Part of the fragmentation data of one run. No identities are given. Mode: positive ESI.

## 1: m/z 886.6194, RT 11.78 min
[147.981, 2.64]
[184.074, 3.54]
[277.217, 2.55]
[335.223, 2.60]
[365.109, 4.65]
[466.532, 2.95]
[473.109, 4.83]
[475.110, 2.55]
[494.561, 6.31]
[495.567, 2.86]
[673.493, 3.13]
[726.577, 2.73]
[753.544, 6.22]
[779.569, 3.04]
[861.562, 2.73]
[883.570, 2.78]
[884.601, 2.73]
[886.620, 100.00]

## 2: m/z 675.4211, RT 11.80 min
[184.069, 5.35]
[195.091, 8.76]
[223.137, 5.44]
[285.104, 3.50]
[311.142, 4.98]
[335.215, 3.96]
[538.291, 3.50]
[565.843, 4.43]
[671.470, 6.17]
[672.494, 8.76]
[672.627, 4.33]
[672.934, 3.78]
[673.485, 47.09]
[675.423, 100.00]

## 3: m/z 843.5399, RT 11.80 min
[215.151, 6.36]
[405.141, 9.59]
[437.370, 4.48]
[523.333, 5.11]
[530.342, 4.28]
[545.352, 7.40]
[547.380, 4.48]
[673.525, 6.46]
[710.565, 6.88]
[737.516, 8.76]
[823.531, 6.26]
[839.544, 6.15]
[840.552, 8.03]
[840.643, 6.36]
[841.554, 12.62]
[841.592, 21.37]
[843.545, 100.00]

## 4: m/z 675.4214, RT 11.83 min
[195.104, 7.32]
[264.266, 6.92]
[321.245, 5.97]
[335.219, 13.43]
[391.201, 9.36]
[415.357, 7.87]
[501.379, 7.32]
[515.369, 10.17]
[672.487, 13.02]
[673.487, 75.29]
[673.622, 5.97]
[673.737, 6.65]
[675.419, 100.00]

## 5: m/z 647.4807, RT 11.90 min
[122.955, 8.16]
[264.266, 47.75]
[265.272, 13.53]
[282.274, 8.77]
[333.194, 7.18]
[335.222, 38.38]
[336.227, 8.28]
[391.244, 18.52]
[421.268, 7.31]
[422.827, 6.34]
[471.105, 9.63]
[507.356, 13.77]
[558.798, 7.79]
[562.440, 8.28]
[630.622, 7.79]
[631.619, 10.23]
[645.479, 18.03]
[647.486, 100.00]

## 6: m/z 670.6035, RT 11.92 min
[251.130, 21.50]
[319.244, 27.00]
[332.755, 31.01]
[335.220, 100.00]
[339.282, 23.50]
[365.813, 31.49]
[391.243, 30.49]
[667.374, 20.00]
[667.506, 19.49]
[670.610, 85.99]

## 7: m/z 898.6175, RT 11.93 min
[365.106, 8.89]
[466.543, 6.81]
[544.791, 9.58]
[799.670, 7.92]
[827.559, 7.64]
[834.674, 6.11]
[894.611, 8.33]
[895.620, 7.36]
[896.600, 5.97]
[896.728, 6.11]
[898.624, 100.00]

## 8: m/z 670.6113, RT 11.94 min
[335.220, 68.31]
[390.832, 38.50]
[559.415, 37.89]
[573.406, 40.38]
[670.607, 100.00]

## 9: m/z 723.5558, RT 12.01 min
[184.070, 42.05]
[198.968, 15.94]
[353.225, 13.90]
[412.213, 19.66]
[540.470, 12.88]
[542.791, 13.22]
[579.530, 25.77]
[655.494, 20.00]
[656.482, 13.22]
[685.425, 60.37]
[720.502, 19.32]
[720.554, 46.11]
[721.517, 29.16]
[721.564, 29.16]
[723.563, 100.00]

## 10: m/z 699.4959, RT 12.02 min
[119.086, 5.55]
[158.965, 16.53]
[184.076, 22.79]
[252.266, 24.93]
[264.270, 100.00]
[265.269, 28.05]
[282.274, 9.40]
[339.293, 9.26]
[520.508, 19.95]
[521.504, 7.26]
[538.563, 8.69]
[631.532, 5.70]
[635.428, 6.84]
[682.555, 27.08]
[683.570, 17.38]
[684.560, 8.97]
[697.495, 14.10]
[699.506, 16.24]

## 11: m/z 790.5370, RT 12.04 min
[165.017, 9.96]
[184.076, 17.40]
[198.974, 4.93]
[302.708, 6.60]
[463.235, 6.71]
[603.533, 4.19]
[721.555, 6.40]
[722.553, 100.00]
[723.555, 44.14]
[724.554, 12.05]
[744.535, 4.09]
[745.536, 4.19]
[786.578, 6.71]
[787.579, 8.28]
[787.634, 10.17]
[788.533, 11.22]
[788.611, 9.33]

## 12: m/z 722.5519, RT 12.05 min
[153.049, 0.83]
[184.075, 3.87]
[203.049, 1.22]
[353.227, 1.98]
[517.333, 0.81]
[540.474, 0.94]
[542.488, 1.84]
[543.489, 0.81]
[560.492, 1.40]
[577.513, 1.49]
[578.523, 1.32]
[655.520, 0.84]
[685.429, 0.88]
[686.450, 0.94]
[704.531, 0.89]
[718.529, 0.92]
[719.575, 1.11]
[722.555, 100.00]

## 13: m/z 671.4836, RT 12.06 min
[333.209, 7.32]
[334.201, 5.99]
[389.229, 7.13]
[669.463, 13.68]
[669.971, 11.50]
[671.484, 100.00]

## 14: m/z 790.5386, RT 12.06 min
[184.075, 13.15]
[198.973, 6.21]
[319.288, 5.90]
[332.216, 6.11]
[506.262, 4.14]
[721.586, 4.56]
[722.559, 100.00]
[723.466, 7.97]
[723.558, 43.90]
[724.566, 9.73]
[744.514, 5.49]
[786.614, 8.91]
[787.515, 4.45]
[787.559, 6.11]
[788.521, 7.87]
[788.591, 5.90]

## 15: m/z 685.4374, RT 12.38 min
[272.197, 10.87]
[413.237, 9.78]
[414.259, 5.57]
[540.441, 5.57]
[547.462, 9.10]
[615.497, 5.71]
[619.524, 20.10]
[620.530, 8.01]
[655.457, 13.99]
[682.504, 6.11]
[683.429, 7.20]
[683.548, 9.38]
[685.437, 100.00]

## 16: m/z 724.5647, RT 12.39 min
[279.074, 7.68]
[645.807, 7.95]
[664.795, 6.34]
[685.438, 100.00]
[686.432, 71.68]
[687.443, 16.44]
[721.487, 12.54]
[721.542, 5.53]
[721.601, 8.89]
[722.555, 7.41]
[724.570, 56.05]

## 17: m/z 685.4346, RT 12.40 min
[111.117, 1.67]
[286.208, 3.22]
[287.204, 2.14]
[413.236, 4.60]
[427.249, 2.14]
[535.532, 1.90]
[540.440, 2.26]
[547.484, 2.29]
[548.488, 1.73]
[551.807, 1.85]
[619.529, 3.46]
[620.530, 2.11]
[655.452, 5.10]
[670.401, 1.99]
[682.006, 2.73]
[683.430, 1.85]
[683.649, 1.79]
[685.435, 100.00]

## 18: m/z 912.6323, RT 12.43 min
[249.153, 6.56]
[283.017, 4.83]
[305.989, 7.06]
[347.098, 5.32]
[655.481, 5.20]
[731.644, 7.30]
[740.706, 6.81]
[878.380, 7.92]
[890.600, 7.18]
[910.591, 8.04]
[910.638, 5.32]
[912.633, 100.00]

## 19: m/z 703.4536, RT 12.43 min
[175.144, 7.82]
[184.076, 14.95]
[226.952, 11.11]
[284.290, 9.05]
[335.226, 9.05]
[339.287, 12.48]
[419.203, 8.92]
[430.915, 9.88]
[495.258, 10.02]
[522.514, 10.15]
[540.550, 8.23]
[541.550, 15.37]
[551.332, 8.64]
[701.348, 8.23]
[701.430, 7.14]
[701.537, 6.72]
[701.783, 7.82]
[703.451, 100.00]

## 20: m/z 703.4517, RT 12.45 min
[121.096, 3.30]
[124.996, 3.01]
[158.966, 3.25]
[184.073, 13.82]
[226.952, 6.11]
[284.300, 7.42]
[333.065, 3.59]
[335.219, 3.30]
[363.231, 2.96]
[439.197, 5.77]
[495.267, 10.33]
[522.516, 4.70]
[551.322, 8.10]
[632.483, 3.05]
[701.485, 5.14]
[701.534, 2.91]
[701.573, 3.01]
[703.454, 100.00]

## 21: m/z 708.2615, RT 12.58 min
[299.024, 7.83]
[333.070, 8.22]
[415.108, 6.00]
[417.118, 6.68]
[433.121, 8.89]
[651.206, 35.06]
[652.212, 13.54]
[653.207, 17.22]
[654.205, 7.49]
[667.238, 100.00]
[667.738, 17.96]
[668.238, 52.59]
[668.737, 17.97]
[669.232, 54.44]
[669.733, 6.84]
[670.234, 19.35]
[671.218, 16.36]
[708.263, 27.17]

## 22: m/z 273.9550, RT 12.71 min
[140.920, 21.55]
[158.930, 85.35]
[186.922, 9.41]
[194.951, 13.27]
[204.934, 8.73]
[205.936, 8.05]
[214.918, 100.00]
[221.919, 7.03]
[225.945, 7.14]
[226.935, 10.09]
[232.930, 60.11]
[233.921, 11.57]
[234.954, 7.82]
[235.945, 11.45]
[242.188, 8.05]
[250.939, 33.91]
[268.916, 7.71]
[268.947, 7.37]

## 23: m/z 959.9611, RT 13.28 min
[318.123, 8.60]
[752.709, 7.42]
[847.623, 6.12]
[959.967, 100.00]

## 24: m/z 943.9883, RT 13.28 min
[725.156, 9.05]
[865.645, 5.96]
[889.931, 5.67]
[943.992, 100.00]

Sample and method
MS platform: maXis
Study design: Subgingival and supragingival biofilms from adults with chronic periodontitis were sampled before and after a sodium hypochlorite or water rinse. Metabolite profiles were measured by LC-MS/MS and related to pocket depth and treatment over three visits.
Sample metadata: time: baseline (visit 1); clinical group: chronic periodontitis; method: C18 reversed-phase UPLC, maXis Q-TOF, positive ESI
Dataset: Periodontitis
Accession: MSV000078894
